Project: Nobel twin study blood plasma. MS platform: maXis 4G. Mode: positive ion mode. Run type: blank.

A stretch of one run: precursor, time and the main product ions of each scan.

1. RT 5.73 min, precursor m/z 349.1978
84.9576 14
95.0473 12
119.0848 11
160.9118 12
166.9132 10
176.9743 13
177.1271 11
181.0978 14
185.0909 15
192.1103 14
193.1171 20
195.1024 11
195.8781 17
205.0429 15
209.9552 14
215.0512 12
219.0655 12
220.1413 16
222.9409 11
250.0743 21
250.8367 16
251.0788 20
260.9714 18
261.1524 11
263.1551 12
281.0896 16
290.0576 20
297.0957 16
298.0370 14
302.9443 13
308.9443 13
313.1840 14
335.9401 11
339.1174 12
347.1727 20
349.1992 100

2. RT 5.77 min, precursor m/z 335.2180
90.9668 5
107.0894 6
116.9929 10
123.0891 10
125.0579 7
136.0855 6
137.0944 6
149.0179 7
157.0175 6
174.9905 6
179.0646 6
186.9182 10
191.0225 7
194.8618 7
203.1071 7
214.1422 12
216.1851 6
217.0810 5
219.0649 10
222.0721 6
232.9297 7
244.1537 7
244.9947 7
250.9357 7
251.0845 8
252.9897 6
272.9955 9
276.7782 10
280.9903 7
287.0841 8
297.0950 7
298.8814 7
320.2655 7
333.0740 5
333.2047 27
335.2216 100

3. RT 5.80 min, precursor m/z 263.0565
85.0648 10
107.0831 9
113.0591 11
123.0887 8
127.0744 10
143.9950 12
155.1081 8
161.0119 8
163.0070 9
172.9885 12
175.0874 10
177.0011 10
179.0015 8
179.9505 8
180.0147 14
183.0222 8
184.9561 9
194.0511 7
198.1546 15
207.0106 11
207.0354 8
208.0303 16
210.0154 7
212.9864 10
215.0113 11
217.0783 8
220.0730 10
223.0651 54
225.0448 65
231.1896 9
232.1043 11
241.0952 9
245.0581 12
251.1351 13
251.9520 8
263.0577 100

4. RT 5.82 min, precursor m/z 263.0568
84.9596 12
136.0079 16
136.9310 16
137.0116 18
143.0727 18
154.1253 12
154.9481 17
162.0107 14
162.9765 22
164.2058 8
185.0099 10
186.0553 13
191.0016 17
194.9957 12
195.9993 15
200.0368 13
201.0028 12
205.0294 10
205.2005 10
206.1324 13
207.0285 46
211.0087 10
212.0099 12
215.9226 11
217.1164 15
223.0536 14
223.1333 10
224.0635 23
225.0416 100
226.0483 15
230.0110 11
240.0069 13
240.9127 11
247.1887 11
261.0662 10
263.0602 94

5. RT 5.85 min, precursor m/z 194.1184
76.9322 9
83.0517 9
88.9506 11
99.0787 8
107.0891 11
115.9190 6
115.9984 10
121.0637 12
121.1034 9
123.0799 9
125.0010 12
132.9609 10
133.9693 8
135.0471 16
136.0480 14
149.0565 10
151.9762 6
152.0514 11
154.9791 9
169.9569 5
169.9917 5
170.9738 20
173.0950 14
175.0375 13
182.0205 10
184.0228 13
194.1196 100

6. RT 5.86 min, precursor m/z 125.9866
79.0555 7
81.0714 7
84.9604 100
96.0086 9
112.0290 6
113.0361 7
115.9634 6
117.0401 14
124.0460 6

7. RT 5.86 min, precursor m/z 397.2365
111.0841 16
194.9481 13
197.9855 12
210.0079 12
242.9072 12
253.8788 14
258.0436 13
259.1747 13
269.9325 16
275.8233 13
280.9013 12
280.9657 19
295.1392 13
298.0385 13
301.1501 11
315.0420 12
317.0384 19
319.1503 14
324.0018 16
326.1847 13
329.1261 12
332.2787 11
335.1140 12
339.0526 11
341.9842 12
355.0002 12
356.9935 17
367.0063 18
367.9777 11
377.1557 16
379.2321 19
379.2955 15
379.3193 20
380.2648 12
395.2207 39
397.2382 100

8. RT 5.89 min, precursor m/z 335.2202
113.0606 5
114.9532 6
146.9967 5
154.9401 3
185.0810 5
206.0942 6
207.0664 6
216.0626 5
222.0480 4
224.9671 5
227.1003 6
239.1451 3
247.0271 4
250.0197 7
254.0581 5
257.0388 6
258.8700 6
258.9577 4
259.0199 5
259.1200 3
264.1086 5
271.1257 3
273.2327 3
277.1360 12
277.1823 8
295.3436 3
297.0039 4
305.1665 8
308.0872 5
316.0424 4
317.2083 8
326.8583 5
329.1218 3
331.1457 5
333.2041 23
335.2182 100

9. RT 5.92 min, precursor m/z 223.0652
84.9571 37
97.0664 22
97.1077 17
97.9688 25
97.9927 31
135.0419 30
138.9986 35
139.0187 44
149.0771 43
149.1300 23
150.0108 59
159.9719 22
167.0536 45
177.0527 19
179.0801 52
180.9610 38
188.1078 46
189.0269 33
191.0041 50
194.9945 34
205.0933 37
207.0259 32
208.0293 27
209.0122 79
217.0426 26
217.9712 27
223.0624 100

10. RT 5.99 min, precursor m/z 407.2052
85.0669 9
114.9517 11
123.1171 7
131.9900 16
143.0890 13
162.9842 10
166.8975 8
171.0322 12
187.9945 10
221.0236 12
225.0416 9
227.0515 8
231.0524 8
233.0133 8
235.9436 8
237.0161 8
243.9307 8
249.2741 9
251.1607 11
256.9391 12
264.9454 10
269.0261 10
288.1236 8
310.8518 11
313.0528 9
327.0651 9
335.2478 9
337.2129 9
347.1634 10
360.0334 9
379.2020 12
380.2116 8
382.7248 12
396.8684 11
405.2002 8
407.2030 100

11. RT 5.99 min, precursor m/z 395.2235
83.0852 14
117.0023 9
117.9972 13
120.0558 12
167.0685 12
185.0174 11
187.0370 13
187.1542 10
192.8824 11
206.8866 10
223.1332 9
239.0992 12
259.1289 16
268.9046 12
269.9257 10
275.1001 15
277.1425 12
282.9302 9
284.8557 12
285.8835 15
299.0157 22
300.9344 10
304.0471 21
307.0844 12
317.1618 13
319.0150 15
326.8973 16
330.2578 14
349.9059 11
350.9137 12
355.3728 12
377.2157 17
378.2183 9
379.3100 26
382.7984 11
395.2235 100

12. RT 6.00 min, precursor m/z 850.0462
111.0756 6
126.0572 6
167.1060 5
196.9113 7
236.9539 5
246.9720 6
283.2149 7
290.0171 5
294.0031 5
297.9222 8
317.9346 5
322.9326 5
337.1178 7
344.9510 5
356.9868 6
358.8547 6
360.2313 5
375.6888 8
377.1906 5
379.2452 6
388.7538 5
394.3429 8
469.3033 8
483.3133 6
514.0474 6
563.9595 8
567.8078 5
580.8464 8
632.9354 6
717.8424 7
807.8861 6
807.9969 100
808.0854 14
809.0112 22
827.0301 5
830.2916 7

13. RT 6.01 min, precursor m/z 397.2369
79.0529 19
109.1022 30
117.9579 12
123.1124 14
149.1328 14
154.9416 19
164.9187 18
193.0643 16
196.9515 15
198.8990 16
200.0958 13
212.9144 12
223.0507 13
229.0489 12
231.0924 17
237.0999 21
248.9662 20
257.1100 13
262.0429 13
280.0036 22
283.1726 16
301.1018 16
309.9514 13
311.1078 13
321.3496 20
324.1353 15
340.1834 16
345.0538 19
346.1856 15
346.9451 14
354.2111 15
379.2310 13
379.3181 18
387.1453 26
395.2229 86
397.2356 100

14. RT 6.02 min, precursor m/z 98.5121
76.0185 8
79.0192 5
82.9965 5
87.0042 100
88.0216 7
96.0099 27
96.0342 8

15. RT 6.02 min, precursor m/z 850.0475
86.0999 5
149.0979 5
207.9365 6
215.9737 6
227.9226 5
243.0919 5
245.9326 8
249.9049 8
302.9195 6
316.9229 5
319.9353 5
320.9320 7
321.0167 5
360.9798 6
380.0977 7
388.9591 5
391.9366 6
410.0747 5
421.0169 6
463.0171 5
516.6077 5
531.8820 5
575.8751 5
586.6854 5
612.8911 6
623.7801 5
655.8635 5
668.6387 6
693.8892 5
730.4943 5
767.2791 5
807.9985 100
809.0070 23
810.0272 12
847.8923 7
848.2134 6

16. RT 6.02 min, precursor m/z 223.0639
95.0874 100
122.9864 56
128.9848 34
130.9973 34
131.0342 77
136.9307 56
139.9831 50
142.9996 66
146.9950 56
152.9528 52
156.0592 45
158.0786 53
162.0566 17
162.9797 36
165.0891 64
170.8593 34
175.0066 66
179.0276 42
179.1434 50
180.9494 70
181.0428 38
182.9779 70
191.0008 50
194.1043 59
198.1038 44
200.0224 33
209.0115 48
210.0163 27
223.0629 89

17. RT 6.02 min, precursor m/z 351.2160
81.0370 15
93.0317 14
123.0403 14
125.0594 12
136.1204 21
163.0018 12
177.1298 16
178.9328 12
185.1079 13
187.2158 14
196.1048 12
201.0841 15
205.0797 14
205.1277 14
207.1290 13
208.0475 18
212.9161 16
221.1192 13
233.1455 15
235.1299 13
249.1490 27
249.9636 13
252.0933 14
263.1588 27
285.0932 14
293.9590 13
297.1863 15
297.9402 13
320.0707 14
320.1041 18
327.1212 16
329.1710 14
331.1455 16
335.8908 16
349.1998 31
351.2198 100

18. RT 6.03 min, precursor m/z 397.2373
113.0588 16
130.9505 17
133.9695 17
134.9259 17
142.9626 17
154.9991 18
171.0303 13
183.0566 18
185.1602 22
191.9852 17
195.1072 24
197.1355 14
198.8767 16
210.9940 17
232.0178 14
233.0717 15
241.1315 21
249.0036 16
257.1129 17
266.0569 12
278.1287 14
287.1232 12
301.0833 13
302.1709 16
303.1439 16
313.2004 17
315.1262 22
334.0847 20
343.7534 29
352.3233 14
363.1708 16
367.4524 16
373.9650 13
381.8938 15
383.2910 14
395.2236 100

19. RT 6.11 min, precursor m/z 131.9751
81.0111 11
88.0074 31
88.0253 9
89.0019 21
92.0132 31
97.0297 100
98.0319 39
106.0369 41
107.0253 36
109.0227 10
110.0391 52
112.9871 32
113.9609 34
114.0566 26
117.0158 29
117.9592 24
118.0522 35
119.9494 20
131.9765 57

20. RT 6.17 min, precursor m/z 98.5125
77.9993 25
86.0056 18
87.0058 100
96.0102 79

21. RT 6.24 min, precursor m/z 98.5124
83.0856 12
87.0046 100
96.0096 71

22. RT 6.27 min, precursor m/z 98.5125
76.0180 12
77.9991 11
85.0222 9
87.0044 100
88.0247 10
94.0304 9
96.0089 42

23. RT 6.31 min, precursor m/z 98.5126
78.9008 10
78.9547 7
86.0078 20
87.0048 96
88.0088 9
88.0230 32
95.0129 11
96.0096 100
97.0082 20

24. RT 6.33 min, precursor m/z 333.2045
79.0529 10
82.9452 11
112.9211 7
125.0588 7
135.1134 11
141.1148 8
145.0510 9
147.9286 7
160.1139 11
171.1030 11
172.8546 11
181.0563 7
188.0928 11
189.0403 10
198.9919 7
223.0658 14
235.1181 11
237.0274 9
257.0791 6
259.9768 7
264.9824 13
270.9140 5
273.1603 9
277.1816 5
280.9368 7
295.0291 10
301.0598 9
304.0221 11
311.0494 7
314.1243 9
314.8804 7
318.8275 9
325.1315 8
327.0270 14
331.0470 5
333.2028 100

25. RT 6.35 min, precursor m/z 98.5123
87.0050 100
96.0088 91
97.0094 34

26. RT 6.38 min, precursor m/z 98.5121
77.0227 13
80.9491 6
80.9731 6
85.0257 8
86.0053 7
86.9777 6
87.0037 49
88.0219 13
94.0105 6
95.0306 7
96.0104 100
97.0090 8

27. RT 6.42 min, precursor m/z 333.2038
90.9024 8
125.0842 10
127.0778 8
128.0850 14
147.1220 9
154.9964 14
169.0510 8
171.0198 9
173.0637 11
197.0468 8
197.0832 12
207.9469 9
212.2525 7
225.0420 15
231.0822 8
236.0910 8
253.2172 9
257.0880 12
269.1071 11
277.2071 8
285.1395 8
293.1124 10
297.0858 9
298.0866 7
299.0829 8
300.0571 7
307.0818 8
309.8721 7
311.0007 8
313.1346 12
313.2109 11
317.2112 9
320.1247 7
331.1484 7
331.2011 16
333.2084 100

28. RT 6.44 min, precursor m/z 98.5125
77.9984 6
79.0173 7
85.0222 14
87.0051 60
96.0093 100
97.0086 4

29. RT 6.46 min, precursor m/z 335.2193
97.0631 5
98.9185 7
103.0356 7
111.0834 6
127.0757 9
129.0099 7
147.0096 6
148.9400 7
155.0005 7
157.0721 6
158.9305 7
160.8430 10
165.0925 10
167.0018 7
173.9708 8
193.0940 7
193.1197 9
215.0612 6
217.0898 6
231.0952 10
233.9898 7
239.1140 13
248.9001 7
249.1551 11
269.0032 8
275.0084 10
275.0635 6
284.9865 6
308.9818 6
313.0294 5
318.1707 5
318.2145 6
331.2180 13
333.1675 9
333.1996 53
335.2222 100

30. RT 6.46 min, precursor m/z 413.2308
84.9583 15
155.1432 19
163.0284 15
181.1576 15
189.0455 20
208.1168 17
232.9966 17
239.1624 16
243.0620 15
246.0453 15
257.1187 16
257.1367 18
271.1236 15
283.1354 20
308.1060 16
309.8885 18
310.8370 15
322.0423 17
326.1557 15
327.0385 18
331.6633 22
338.0862 16
347.1256 18
350.9738 15
355.0352 15
368.2336 15
369.1744 15
371.1110 16
384.1806 15
393.2930 15
393.8560 21
407.1569 20
411.1017 42
411.2172 18
411.3029 23
413.2360 100

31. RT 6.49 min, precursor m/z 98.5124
77.9997 33
86.0059 6
87.0039 100
95.0109 8
96.0107 88

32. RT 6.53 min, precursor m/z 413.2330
99.9888 19
138.0379 22
142.9916 16
182.0567 15
194.9048 15
198.0903 16
216.7701 15
230.9965 15
256.1452 14
258.9314 16
265.1709 27
265.8885 17
268.0209 15
278.8656 19
290.9167 15
294.0932 14
303.2353 19
313.2230 15
327.2010 17
345.0022 18
350.9660 21
351.2196 16
354.4378 16
355.2074 15
362.0969 20
365.0635 16
365.2558 18
370.0791 15
373.1326 18
375.0911 16
380.0182 16
391.0662 16
392.9943 17
411.1701 15
411.2209 17
413.2375 100

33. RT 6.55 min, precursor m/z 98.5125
77.9992 24
79.0188 12
87.0038 68
87.0668 9
88.0056 17
88.0239 47
88.9518 7
90.9506 7
91.9052 9
95.0082 12
96.0090 100
96.0737 5
97.0104 17

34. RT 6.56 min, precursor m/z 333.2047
84.9600 16
95.0150 20
97.0134 9
98.9840 27
113.0270 12
113.0956 9
114.9507 13
124.0858 12
132.9624 14
172.9525 13
193.0853 9
194.9701 9
196.9167 10
211.9253 15
212.2089 11
223.0566 12
224.8082 12
225.0589 11
232.0365 12
237.2314 9
242.9938 10
255.0007 15
255.0730 9
255.1187 13
264.9689 11
266.9043 11
273.1452 17
280.9690 15
288.0900 15
310.0286 15
311.9291 13
315.1441 9
315.2137 12
327.1368 12
331.2214 25
333.2057 100

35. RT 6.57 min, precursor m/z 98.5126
77.0043 6
77.9991 31
79.0185 7
82.9964 6
85.0230 14
87.0052 58
88.0016 5
88.0241 12
90.9363 6
96.0099 100
97.0084 7

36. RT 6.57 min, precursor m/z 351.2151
81.0362 10
114.9237 11
118.9420 11
125.0219 10
133.0735 10
137.0671 14
159.0171 15
159.0520 16
168.9827 10
181.0160 11
193.0833 20
195.0614 11
202.1117 12
226.8596 16
227.0130 13
234.9147 13
236.1008 10
237.1095 14
245.1073 15
249.1548 14
251.1221 19
265.1454 13
268.1464 17
280.1246 11
283.0771 16
289.0852 16
291.1944 13
292.2075 11
293.1684 10
293.8769 10
298.7377 11
300.0177 16
307.0998 11
320.2078 14
348.9871 19
351.2172 100

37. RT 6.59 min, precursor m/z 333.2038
77.0049 10
113.0619 16
121.0971 8
139.0258 8
142.0592 9
145.0154 15
161.0101 10
184.1130 20
191.0738 11
193.0839 11
198.9737 7
202.1049 11
207.0304 11
209.1212 7
219.0153 10
232.0509 7
233.1217 9
236.8477 11
237.1498 10
246.9376 13
257.2286 12
259.0957 6
261.0710 12
264.0128 12
266.8719 9
283.0298 11
295.2208 8
300.0548 7
303.7521 17
307.1299 11
308.0490 6
315.0459 11
315.1045 10
331.1800 10
331.3491 4
333.2035 100

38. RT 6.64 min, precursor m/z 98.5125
76.0185 10
79.0178 6
81.9384 8
82.9985 12
85.0191 5
87.0041 100
88.0205 14
94.0299 11
96.0062 37
97.0099 7

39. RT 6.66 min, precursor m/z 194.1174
85.0633 14
107.0469 14
122.0211 23
127.9199 15
131.0500 26
135.0457 43
140.9945 17
141.9717 17
151.0837 13
153.0539 8
159.1144 11
172.9928 10
173.0636 12
175.0341 12
177.0250 16
183.9964 16
194.1196 100

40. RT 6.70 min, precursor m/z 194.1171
107.0512 11
115.9585 8
118.9185 11
121.0992 12
125.0744 9
135.0411 18
136.1163 8
141.9743 8
149.0726 7
150.9781 3
151.9395 5
151.9754 7
165.0091 11
170.9686 15
171.0297 12
175.0392 8
184.0805 10
194.1191 100
